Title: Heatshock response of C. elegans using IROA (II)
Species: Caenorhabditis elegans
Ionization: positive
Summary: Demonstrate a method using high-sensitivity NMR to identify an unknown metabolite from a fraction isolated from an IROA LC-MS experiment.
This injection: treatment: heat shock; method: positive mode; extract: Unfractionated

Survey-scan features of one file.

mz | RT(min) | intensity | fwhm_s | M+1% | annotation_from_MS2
266.248 | 9.66 | 1.2e7 | 8 | - |
282.301 | 9.66 | 1.2e7 | 8 | - |
283.305 | 9.66 | 1.1e7 | 8 | - |
281.298 | 9.66 | 1.0e7 | 8 | - |
267.251 | 9.66 | 9.8e6 | 8 | - |
440.268 | 9.66 | 9.2e6 | 8 | 37 |
83.060 | 9.70 | 4.1e7 | 16 | - |
84.081 | 9.70 | 3.9e7 | 13 | - |
663.334 | 9.72 | 1.3e7 | 9 | - |
664.337 | 9.72 | 1.1e7 | 9 | 52 |
286.274 | 9.78 | 1.0e7 | 5 | - | C17H36NO2+
177.055 | 9.80 | 5.1e7 | 5 | 10 |
149.023 | 9.80 | 2.4e7 | 5 | 8 |
223.097 | 9.80 | 2.0e7 | 5 | 14 |
254.211 | 9.83 | 1.4e7 | 5 | 14 | C15H28NO2+
276.193 | 9.83 | 9.9e6 | 5 | 16 |
102.034 | 9.87 | 4.3e7 | 7 | - |
415.211 | 9.93 | 1.2e8 | 6 | 27 |
437.193 | 9.93 | 4.6e7 | 6 | 25 |
432.238 | 9.93 | 4.3e7 | 6 | 26 |
453.167 | 9.93 | 1.6e7 | 6 | 24 |
119.086 | 9.93 | 1.4e7 | 6 | 10 |
460.269 | 9.93 | 1.1e7 | 6 | 28 |
